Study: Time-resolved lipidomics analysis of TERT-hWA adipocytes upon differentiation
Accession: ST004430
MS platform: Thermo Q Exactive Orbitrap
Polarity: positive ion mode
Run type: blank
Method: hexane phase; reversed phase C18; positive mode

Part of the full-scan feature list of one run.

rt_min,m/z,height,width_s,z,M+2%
23.13,300.2170,4.6e4,132,-,-
23.17,514.8764,4.2e4,27,-,-
23.17,368.2648,4.1e4,21,-,-
23.17,389.2545,3.9e4,32,-,-
23.22,365.9195,5.7e4,16,-,-
23.22,571.4357,5.5e4,345,-,-
23.22,293.1364,4.2e4,19,-,-
23.26,271.1893,5.6e4,280,-,-
23.26,316.2121,4.4e4,167,-,-
23.26,385.2923,4.2e4,24,-,-
23.26,520.4373,4.2e4,19,-,-
23.26,406.2806,3.8e4,54,-,-
23.26,291.1570,3.7e4,37,-,-
23.31,573.8507,1.1e5,962,-,-
23.31,274.1886,4.2e4,64,-,-
23.35,289.1415,3.7e4,27,-,-
23.35,300.1139,3.4e4,24,-,-
23.39,355.2890,4.4e4,19,-,-
23.39,310.2005,4.3e4,51,-,-
23.44,567.5744,3.3e4,16,-,-
23.48,338.3420,4.8e4,85,-,-
23.48,352.1032,4.0e4,24,-,-
23.53,906.8522,7.7e4,16,-,-
23.53,911.8060,5.0e4,16,-,-
23.53,399.1784,4.4e4,16,-,-
23.53,432.2812,4.0e4,72,-,-
23.57,536.8035,6.7e4,414,-,-
23.57,384.3475,4.3e4,56,-,-
23.57,339.1419,4.2e4,35,-,-
23.57,553.1985,3.8e4,32,-,-
23.57,257.2114,3.6e4,37,-,-
23.62,371.8850,5.9e4,366,-,-
23.62,497.8313,4.6e4,22,-,-
23.62,258.1704,4.6e4,40,-,-
23.62,761.2214,3.8e4,29,-,-
23.67,385.1541,5.6e4,369,-,-
23.67,311.1843,4.3e4,141,-,-
23.67,585.3763,3.8e4,13,-,-
23.71,304.1758,4.5e4,69,-,-
23.71,304.3003,4.5e4,19,-,-
23.71,322.2228,3.8e4,22,-,-
23.75,276.2174,4.3e4,92,-,-
23.80,377.2689,4.4e4,19,-,-
23.80,341.2668,3.6e4,13,-,-
23.84,271.0331,6.9e4,356,-,-
23.84,885.7898,6.1e4,16,-,-
23.84,702.5375,4.1e4,34,-,-
23.84,336.2020,4.0e4,104,-,-
23.84,556.9439,3.7e4,21,-,-
23.89,880.8335,1.0e5,19,1,-
23.89,317.1942,4.2e4,85,-,-
23.93,538.1451,4.1e4,27,-,-
23.93,315.1497,3.6e4,16,-,-
23.93,307.2250,3.4e4,40,-,-
23.97,462.1471,7.1e4,173,-,-
23.97,960.8968,6.4e4,16,-,-
23.97,263.6845,5.3e4,24,-,-
23.97,372.1365,4.4e4,21,-,-
23.97,349.2371,4.2e4,51,-,-
23.97,311.2203,3.9e4,37,-,-
23.97,256.0623,3.8e4,35,-,-
24.02,310.2004,5.6e4,72,-,-
24.02,751.5627,4.7e4,13,-,-
24.06,286.2016,5.5e4,155,-,-
24.11,291.1940,4.1e4,77,-,-
24.15,563.8222,6.0e4,377,-,-
24.15,463.1316,4.1e4,67,-,-
24.15,300.2537,3.9e4,37,-,-
24.15,330.2640,3.8e4,40,-,-
24.20,260.1496,4.7e4,16,-,-
24.20,309.1678,4.4e4,69,-,-
24.20,329.2303,4.3e4,93,-,-
24.24,402.3582,4.3e4,48,-,-
24.24,519.3608,4.2e4,37,-,-
24.28,355.2820,5.1e4,27,-,-
24.28,384.3472,4.6e4,37,-,-
24.28,699.7972,3.8e4,40,-,-
24.28,259.1329,3.8e4,16,-,-
24.28,742.7625,3.3e4,13,-,-
24.33,352.2340,4.8e4,204,-,-
24.33,368.2647,4.0e4,53,-,-
24.33,761.2209,3.5e4,35,-,-
24.37,465.3776,6.3e4,963,-,-
24.37,308.2072,4.9e4,208,-,-
24.37,777.8136,4.7e4,69,-,-
24.37,319.2845,4.5e4,150,-,-
24.42,751.5626,4.6e4,59,-,-
24.42,297.1688,4.3e4,29,-,-
24.42,326.3420,4.3e4,72,-,-
24.42,378.2127,4.2e4,83,-,-
24.42,281.2110,3.8e4,61,-,-
24.46,263.6846,6.3e4,45,-,-
24.46,413.3238,4.4e4,16,-,-
24.46,295.1156,4.4e4,35,-,-
24.51,497.8312,4.3e4,43,-,-
24.51,399.1785,4.2e4,16,-,-
24.51,369.2977,4.2e4,16,-,-
24.51,672.5259,3.7e4,29,-,-
24.51,274.1884,3.6e4,32,-,-
24.55,304.3001,5.7e4,159,-,-
24.55,256.0796,4.8e4,112,-,-
24.55,260.1495,4.4e4,125,-,-
24.55,267.2686,4.2e4,22,-,-
24.55,702.5371,3.8e4,24,-,-
24.55,740.7653,3.8e4,29,-,-
24.60,832.2420,4.6e4,139,-,-
24.60,287.1471,4.5e4,35,-,-
24.64,478.9276,4.0e4,35,-,-
24.69,328.2485,3.7e4,45,-,-
24.69,556.9441,3.4e4,27,-,-
24.73,310.9132,4.8e4,40,-,-
24.73,670.8381,4.4e4,24,-,-
24.73,464.2927,4.1e4,29,-,-
24.73,311.2947,3.9e4,40,-,-
24.78,365.9195,5.3e4,96,-,-
24.78,298.2459,5.0e4,154,-,-
24.78,568.3256,4.0e4,61,-,-
24.82,908.8652,5.3e4,19,-,-
24.82,454.2934,5.3e4,267,-,-
24.82,341.9304,4.3e4,29,-,-
24.82,555.4667,4.1e4,21,-,-
24.86,379.2527,4.2e4,43,-,-
24.86,372.1364,4.1e4,19,-,-
24.86,456.8475,3.6e4,42,-,-
24.91,329.2302,4.3e4,45,-,-
24.91,307.1895,3.7e4,37,-,-
24.91,341.2669,3.4e4,34,-,-
24.95,432.2812,4.5e4,45,-,-
24.95,470.3333,4.3e4,40,-,-
25.00,257.1749,4.4e4,24,-,-
25.00,369.1891,4.2e4,27,-,-
25.00,378.2131,3.8e4,16,-,-
25.00,425.9068,3.6e4,11,-,-
25.04,420.9686,6.2e4,404,-,-
25.04,334.1863,4.7e4,56,-,-
25.04,289.1416,3.9e4,19,-,-
25.04,286.2743,3.4e4,27,-,-
25.09,305.2454,5.8e4,34,-,-
25.09,631.8097,5.3e4,321,-,-
25.09,330.1700,4.4e4,53,-,-
25.09,567.5741,4.3e4,21,-,-
25.13,355.2821,5.1e4,29,-,-
25.13,309.1677,4.7e4,40,-,-
25.13,305.1724,4.3e4,48,-,-
25.13,322.2228,3.6e4,19,-,-
25.17,507.8598,4.4e4,160,-,-
25.17,309.1313,4.4e4,74,-,-
25.22,538.1450,4.1e4,61,-,-
25.22,408.3324,4.0e4,42,-,-
25.22,336.2020,3.9e4,13,-,-
25.26,384.3471,5.0e4,69,-,-
25.26,338.3417,3.7e4,16,-,-
25.31,488.9562,5.8e4,447,-,-
25.31,736.5438,4.1e4,101,-,-
25.35,464.2928,3.9e4,11,-,-
25.39,339.1419,4.6e4,56,-,-
25.39,519.3605,4.5e4,21,-,-
25.44,291.1938,4.2e4,45,-,-
25.48,585.3761,5.2e4,104,-,-
25.48,498.4004,4.7e4,27,-,-
25.48,585.4492,4.4e4,48,-,-
25.48,402.3581,4.2e4,42,-,-
25.53,674.7752,5.1e4,50,-,-
25.53,280.1755,4.0e4,35,-,-
25.57,429.3193,6.0e4,117,-,-
25.57,322.2227,5.1e4,29,-,-
25.57,432.2812,3.6e4,26,-,-
25.62,513.3715,8.0e4,659,-,-
25.62,310.2005,5.8e4,16,-,-
25.62,323.1469,4.7e4,154,-,-
25.62,355.2819,4.5e4,40,-,-
25.62,317.1358,4.4e4,48,-,-
25.62,293.1362,4.0e4,58,-,-
25.62,385.1844,3.8e4,16,-,-
25.62,391.2582,3.5e4,34,-,-
25.66,256.0795,5.0e4,74,-,-
25.66,699.7972,3.9e4,27,-,-
25.66,369.1889,3.7e4,13,-,-
25.70,289.1777,5.3e4,221,-,-
25.70,362.2269,4.0e4,21,-,-
25.75,321.2057,5.1e4,219,-,-
25.75,356.3890,4.8e4,149,-,-
25.79,297.1313,5.1e4,88,-,-
25.79,409.9181,4.7e4,69,-,-
25.79,702.5367,4.5e4,42,-,-
25.79,300.2169,4.4e4,58,-,-
25.79,297.1687,4.2e4,50,-,-
25.84,305.2452,4.4e4,19,-,-
25.88,439.8723,5.9e4,366,-,-
25.88,497.8311,4.8e4,45,-,-
25.88,264.9286,4.3e4,37,-,-
25.88,527.8666,4.2e4,37,-,-
25.92,363.3108,4.7e4,77,-,-
25.97,295.1155,4.8e4,82,-,-
25.97,341.1941,4.0e4,32,-,-
25.97,446.8880,4.0e4,21,-,-
26.01,332.3314,5.1e4,90,-,-
26.06,305.1723,5.0e4,21,-,-
26.10,343.1731,4.6e4,24,-,-
26.15,553.1982,4.5e4,37,-,-
